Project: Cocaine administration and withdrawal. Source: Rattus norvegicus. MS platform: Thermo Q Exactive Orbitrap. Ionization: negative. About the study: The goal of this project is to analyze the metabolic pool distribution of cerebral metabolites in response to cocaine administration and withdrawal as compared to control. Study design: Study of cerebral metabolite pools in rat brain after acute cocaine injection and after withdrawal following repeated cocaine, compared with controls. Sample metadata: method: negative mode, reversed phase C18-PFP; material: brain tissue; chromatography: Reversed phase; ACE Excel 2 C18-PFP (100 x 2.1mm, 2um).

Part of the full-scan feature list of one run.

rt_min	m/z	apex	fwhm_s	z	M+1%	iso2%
0.75	889.1	4.6e4	2	1	28	-
0.75	323.1	4.2e4	3	1	18	-
0.75	221.1	3.8e4	3	-	-	-
0.75	818.2	3.2e4	2	1	41	-
0.75	444.0	3.2e4	3	1	25	-
0.75	280.9	2.4e4	3	-	-	-
0.75	992.2	1.8e4	3	1	44	-
0.75	434.9	1.8e4	2	-	-	-
0.75	780.0	1.7e4	4	-	-	-
0.75	986.3	1.6e4	2	-	-	-
0.75	702.0	1.5e4	2	1	68	-
0.75	800.0	1.2e4	2	-	-	-
0.75	522.8	1.2e4	2	-	-	-
0.75	812.2	8.6e3	2	-	-	-
0.75	529.1	7.5e3	3	-	-	-
0.75	431.1	6.9e3	2	-	-	-
0.75	767.0	6.5e3	3	-	-	-
0.75	129.0	3.8e4	2	-	-	-
0.75	354.1	2.0e4	3	-	-	-
0.75	608.9	1.9e4	2	1	37	-
0.75	456.1	1.5e4	2	-	-	-
0.75	423.1	1.3e4	2	-	-	-
0.75	353.1	1.2e4	3	-	-	-
0.75	721.3	1.1e4	4	1	43	-
0.75	697.0	1.0e4	3	-	-	-
0.75	562.0	9.5e3	2	-	-	-
0.75	426.0	8.8e3	3	-	-	-
0.75	705.0	7.4e3	3	-	-	-
0.76	207.8	3.8e4	3	-	-	-
0.76	355.2	2.7e4	3	1	18	-
0.76	386.9	2.2e4	4	-	-	-
0.76	283.2	1.2e4	3	1	13	-
0.76	220.1	9.4e3	4	-	-	-
0.76	100.1	8.6e3	2	-	-	-
0.76	291.1	7.2e3	3	-	-	-
0.76	326.2	7.2e3	3	-	-	-
0.76	163.1	6.6e3	4	-	-	-
0.76	118.1	6.3e3	2	-	-	-
0.77	605.9	3.5e4	2	1	27	-
0.77	362.1	3.2e4	2	1	25	-
0.77	844.9	1.8e4	2	-	-	-
0.77	159.1	1.6e4	2	-	-	-
0.77	450.2	8.1e3	2	-	-	-
0.77	380.1	7.7e3	3	-	-	-
0.77	166.0	5.4e4	2	-	-	-
0.77	347.1	5.3e4	2	1	14	-
0.77	158.0	3.8e4	2	-	-	-
0.77	225.1	3.6e4	3	1	24	-
0.77	365.1	1.8e4	5	-	-	-
0.78	174.1	3.7e4	3	-	-	-
0.78	233.2	2.1e4	3	-	-	-
0.78	633.3	9.6e3	3	1	50	-
0.78	216.2	6.2e3	2	-	-	-
0.79	863.4	2.7e4	2	1	51	15
0.79	144.1	2.6e4	2	-	-	-
0.79	188.1	1.4e4	4	-	-	-
0.79	242.1	8.3e3	2	-	-	-
0.80	316.1	4.1e4	3	1	17	13
0.80	278.2	1.1e4	2	1	28	-
0.80	414.0	9.4e3	3	1	33	-
0.80	527.0	8.1e3	3	-	-	-
0.80	408.0	4.9e4	2	1	21	9
0.80	160.1	3.2e4	3	-	-	-
0.80	299.1	2.9e4	2	1	16	-
0.80	251.1	2.3e4	2	-	-	-
0.80	196.1	1.6e4	2	-	-	-
0.80	351.1	1.5e4	3	-	-	-
0.80	531.8	1.5e4	2	-	-	-
0.80	372.1	1.0e4	4	-	-	-
0.80	274.2	9.7e3	2	-	-	-
0.80	259.2	9.1e3	2	-	-	-
0.80	305.1	9.0e3	2	-	-	-
0.80	605.2	7.8e3	4	-	-	-
0.80	346.1	7.3e3	4	-	-	-
0.80	527.9	6.8e3	2	-	-	-
0.80	545.1	6.8e3	3	-	-	-
0.80	546.1	6.7e3	2	-	-	-
0.80	469.2	6.5e3	2	-	-	-
0.81	217.1	1.4e4	2	1	17	-
0.81	239.2	1.3e4	3	-	-	-
0.81	187.2	1.0e4	6	-	-	-
0.81	756.7	1.0e4	3	1	24	-
0.81	441.0	9.4e3	2	-	-	-
0.81	267.1	8.5e3	2	-	-	-
0.81	442.9	6.8e3	5	-	-	-
0.82	335.1	2.2e4	3	-	-	-
0.82	506.3	1.4e4	5	-	-	-
0.82	484.9	1.2e4	3	-	-	-
0.83	396.1	1.1e4	2	1	10	-
0.83	132.1	8.6e3	3	-	-	-
0.83	256.2	2.0e4	3	1	17	11
0.83	658.1	1.7e4	4	1	40	-
0.83	839.2	6.7e3	3	1	29	-
0.84	341.0	3.5e4	3	1	20	-
0.84	601.2	1.8e4	4	1	19	-
0.84	425.0	1.6e4	3	-	-	-
0.84	201.1	9.6e3	3	-	-	-
0.84	705.2	8.5e3	2	-	-	-
0.85	548.9	2.1e4	4	1	34	10
0.85	383.3	1.9e4	3	-	-	-
0.85	431.3	6.7e3	4	1	45	-
0.86	700.3	1.2e4	3	-	-	-
0.86	771.1	1.2e4	2	1	30	9
0.87	196.1	6.2e4	2	-	-	-
0.87	197.1	5.4e4	2	1	12	-
0.87	892.9	2.0e4	3	1	47	9
0.87	619.9	1.2e4	2	1	22	11
0.87	701.1	9.4e3	2	1	60	-
0.87	181.0	8.0e3	3	-	-	-
0.87	292.2	1.1e4	2	1	22	19
0.87	325.2	7.4e3	3	1	29	-
0.88	194.1	1.2e4	6	-	-	-
0.88	245.2	1.0e4	2	-	-	-
0.88	327.2	6.3e3	2	-	-	-
0.89	222.0	4.6e4	2	1	11	7
0.89	236.1	1.1e4	2	-	-	-
0.90	206.1	1.3e4	3	1	14	-
0.91	246.2	7.7e3	3	-	-	-
0.91	142.0	7.5e3	2	-	-	-
0.92	235.1	2.2e4	3	-	-	-
0.92	359.1	1.6e4	3	1	26	9
0.93	172.1	3.1e4	3	-	-	-
0.93	838.2	1.4e4	3	1	73	28
0.93	217.1	1.0e4	2	-	-	-
0.94	262.0	2.1e4	2	1	17	-
0.94	414.0	1.0e4	2	-	-	-
0.94	387.1	9.2e3	3	1	33	-
0.94	228.1	7.1e3	3	-	-	-
0.94	306.1	6.7e3	3	-	-	-
0.94	233.0	2.2e4	2	1	19	-
0.94	108.0	1.1e4	2	-	-	-
0.94	296.1	1.0e4	2	-	-	-
0.94	604.9	9.5e3	4	-	-	-
0.94	710.8	7.7e3	3	-	-	-
0.94	303.0	7.4e3	1	-	-	-
0.94	587.1	6.9e3	2	1	32	-
0.95	318.2	2.1e4	2	-	-	-
0.95	765.1	6.4e3	2	-	-	-
0.96	798.0	6.9e3	2	1	44	14
0.96	278.1	6.2e3	2	-	-	-
0.97	763.2	1.5e4	7	-	-	-
0.98	199.1	9.2e3	3	-	-	-
0.98	190.0	5.8e4	2	1	10	-
0.98	606.2	7.8e3	3	1	32	-
0.98	612.1	7.1e3	2	1	45	15
0.98	393.1	6.3e3	2	-	-	-
0.99	346.2	8.8e3	2	-	-	-
0.99	862.1	8.3e3	3	1	54	25
0.99	222.1	7.7e3	2	-	-	-
1.00	265.1	1.3e4	2	1	20	9
1.01	734.3	4.3e4	3	1	31	8
1.01	201.2	3.5e4	4	1	11	-
1.01	160.0	2.9e4	2	-	-	-
1.01	867.1	2.7e4	3	1	38	13
1.01	197.1	1.2e4	4	-	-	-
1.01	817.0	1.0e4	2	-	-	-
1.01	205.0	8.7e3	3	-	-	-
1.01	826.2	8.5e3	1	-	-	-
1.01	871.1	8.4e3	2	1	27	17
1.01	288.2	6.4e3	2	-	-	-
1.02	949.1	1.6e4	2	1	41	14
1.02	853.1	7.7e3	3	1	31	16
1.02	605.0	6.8e3	3	-	-	-
1.02	711.1	6.7e3	4	1	43	14
1.02	187.1	1.0e4	2	-	-	-
1.02	509.9	8.7e3	2	1	30	-
1.03	226.1	3.8e4	2	1	16	-
1.03	971.1	2.3e4	2	1	28	17
1.03	245.1	1.7e4	2	1	15	-
1.03	589.1	1.1e4	2	1	23	-
1.03	193.1	7.8e3	5	-	-	-
1.03	611.0	6.3e3	3	-	-	-
1.04	487.0	2.2e4	2	1	18	11
1.04	236.1	1.0e4	2	1	27	-
1.04	408.0	7.5e3	2	1	28	16
1.05	363.0	5.0e4	2	1	19	-
1.05	547.9	1.5e4	2	1	57	13
1.05	336.1	6.4e3	2	-	-	-
1.05	366.1	5.3e4	2	1	21	4
1.05	372.1	2.2e4	2	1	28	11
1.05	909.1	6.4e3	2	1	50	-
1.07	249.1	9.2e3	2	1	27	21
1.07	342.2	6.4e3	3	-	-	-
1.08	302.9	3.0e4	2	1	20	-
1.08	259.1	2.5e4	3	1	20	-
1.08	196.1	2.2e4	2	-	-	-
1.08	817.0	1.9e4	2	1	41	-
1.08	299.1	1.9e4	2	-	-	-
1.08	154.0	1.7e4	2	1	17	-
1.08	631.1	1.6e4	2	1	46	-
1.08	147.1	1.4e4	3	-	-	-
1.08	310.2	9.7e3	2	1	19	12
1.08	329.1	8.4e3	4	1	31	-
1.08	167.1	7.9e3	3	-	-	-
1.08	445.1	7.7e3	2	-	-	-
1.08	318.2	6.7e3	2	1	34	-
1.08	446.2	6.7e3	2	-	-	-
1.08	628.1	2.1e4	2	1	24	-
1.08	300.0	2.1e4	2	1	27	-
1.08	302.1	6.9e3	2	-	-	-
